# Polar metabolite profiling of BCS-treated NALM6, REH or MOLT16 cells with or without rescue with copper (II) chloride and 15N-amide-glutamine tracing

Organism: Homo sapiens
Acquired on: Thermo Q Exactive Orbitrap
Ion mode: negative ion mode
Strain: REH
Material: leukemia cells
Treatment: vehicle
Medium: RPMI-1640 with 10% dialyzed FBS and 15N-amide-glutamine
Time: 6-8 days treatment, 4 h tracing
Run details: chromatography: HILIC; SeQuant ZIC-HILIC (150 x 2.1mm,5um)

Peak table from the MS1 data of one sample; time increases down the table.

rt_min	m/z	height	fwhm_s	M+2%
3.62	229.978	2.9e5	3	-
3.62	241.085	2.8e5	6	-
3.62	199.949	2.8e5	17	-
3.62	140.973	2.4e5	10	-
3.62	154.958	2.3e5	10	-
3.62	127.969	2.1e5	17	-
3.62	273.062	2.0e5	4	-
3.62	244.946	1.7e5	4	-
3.64	107.038	6.7e5	7	-
3.64	141.957	5.1e5	25	-
3.64	94.996	4.8e5	16	-
3.64	223.986	3.6e5	6	-
3.64	111.988	3.4e5	12	-
3.64	197.978	3.0e5	6	-
3.64	109.985	2.9e5	17	-
3.64	261.975	2.1e5	3	-
3.64	371.110	2.0e5	22	-
3.67	122.009	1.2e6	20	-
3.67	198.978	8.1e5	28	-
3.67	126.988	4.7e5	10	-
3.67	120.011	3.4e5	38	-
3.67	366.990	3.0e5	22	-
3.69	294.961	2.4e6	3	-
3.69	520.965	2.2e6	2	-
3.69	291.957	2.0e6	35	-
3.69	823.914	1.6e6	9	-
3.69	446.972	1.3e6	2	-
3.69	411.964	1.1e6	3	-
3.69	322.980	9.6e5	3	-
3.69	430.929	8.6e5	4	-
3.69	268.047	5.8e5	3	-
3.69	427.173	5.2e5	4	-
3.69	106.737	5.0e5	20	-
3.69	144.960	4.8e5	20	-
3.69	195.005	4.1e5	57	-
3.69	368.975	3.8e5	6	-
3.69	165.994	3.8e5	17	-
3.69	394.751	3.4e5	6	-
3.69	84.976	2.8e5	10	-
3.69	124.061	2.7e5	7	-
